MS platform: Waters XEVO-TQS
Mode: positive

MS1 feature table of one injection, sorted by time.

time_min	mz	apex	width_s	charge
14.92	268.975	2.6e6	13	-
14.92	269.103	2.5e6	13	-
14.92	359.227	2.4e6	28	-
14.92	149.023	2.2e6	25	-
14.92	268.719	2.2e6	28	-
14.92	395.199	2.1e6	19	-
14.92	269.423	2.1e6	16	-
14.92	148.767	2.0e6	19	-
14.92	394.623	1.9e6	39	-
14.92	268.783	1.9e6	45	-
14.92	270.191	1.7e6	87	-
14.92	421.699	1.7e6	83	-
14.92	149.151	1.7e6	22	-
14.92	269.359	1.6e6	32	-
14.92	251.053	1.6e6	74	-
14.92	422.083	1.6e6	38	-
14.92	149.087	1.4e6	32	-
14.92	422.723	1.2e6	22	-
14.98	117.531	2.4e6	64	-
14.98	268.591	2.1e6	13	-
14.98	422.211	2.0e6	25	-
14.98	252.909	1.8e6	64	-
14.98	250.924	1.7e6	93	-
14.98	395.071	1.7e6	44	-
14.98	421.955	1.6e6	39	-
14.98	395.263	1.6e6	16	-
14.98	422.147	1.6e6	44	-
14.98	421.827	1.5e6	99	-
14.98	493.324	1.4e6	16	-
14.98	394.879	1.3e6	28	-
14.98	251.949	1.3e6	22	-
14.98	268.463	1.1e6	28	-
15.03	252.845	1.7e6	68	-
15.03	394.943	1.5e6	19	-
15.08	390.783	2.7e6	19	-
15.08	390.847	2.2e6	33	-
15.08	253.037	1.8e6	36	-
15.08	338.232	1.4e6	26	-
15.08	391.807	1.3e6	26	-
15.13	161.953	4.2e6	26	-
15.13	374.076	3.2e6	13	-
15.13	162.017	3.1e6	36	-
15.13	347.321	2.6e6	30	-
15.13	374.204	2.3e6	16	-
15.13	144.927	2.2e6	45	-
15.13	252.781	2.2e6	19	-
15.13	347.193	2.2e6	19	-
15.13	252.973	2.1e6	25	-
15.13	250.796	2.0e6	71	-
15.13	144.735	1.9e6	42	-
15.13	144.799	1.6e6	33	-
15.13	373.884	1.5e6	19	-
15.13	252.589	1.5e6	61	-
15.13	163.489	1.3e6	30	-
15.13	250.668	1.2e6	32	-
15.13	338.168	1.1e6	52	-
15.13	375.101	1.1e6	20	-
15.19	306.420	4.4e6	9	-
15.19	305.716	4.3e6	17	-
15.19	345.785	4.1e6	19	-
15.19	346.489	4.1e6	19	-
15.19	180.899	4.1e6	23	-
15.19	178.595	4.1e6	55	-
15.19	305.972	3.9e6	9	-
15.19	306.164	3.6e6	17	-
15.19	180.963	3.5e6	36	-
15.19	180.771	3.4e6	23	-
15.19	118.363	3.4e6	30	-
15.19	181.219	3.2e6	19	-
15.19	239.979	3.2e6	13	-
15.19	162.081	3.2e6	23	-
15.19	180.835	3.1e6	39	-
15.19	181.091	3.1e6	30	-
15.19	180.707	3.0e6	39	-
15.19	306.100	2.9e6	17	-
15.19	240.171	2.9e6	13	-
15.19	161.697	2.9e6	23	-
15.19	179.299	2.9e6	49	-
15.19	178.531	2.8e6	39	-
15.19	347.833	2.6e6	13	-
15.19	161.633	2.6e6	33	-
15.19	347.257	2.4e6	19	-
15.19	162.145	2.4e6	26	-
15.19	161.825	2.4e6	55	-
15.19	305.780	2.3e6	26	-
15.19	181.283	2.3e6	30	-
15.19	163.681	2.1e6	26	-
15.19	161.761	2.0e6	49	-
15.19	162.209	2.0e6	42	-
15.19	395.007	1.9e6	61	-
15.19	179.363	1.9e6	39	-
15.19	346.745	1.8e6	16	-
15.19	144.671	1.7e6	42	-
15.19	163.873	1.7e6	49	-
15.19	166.946	1.5e6	32	-
15.19	163.937	1.5e6	13	-
15.19	338.360	1.4e6	16	-
15.19	337.976	1.4e6	33	-
15.19	202.022	1.3e6	25	-
15.19	421.635	1.1e6	33	-
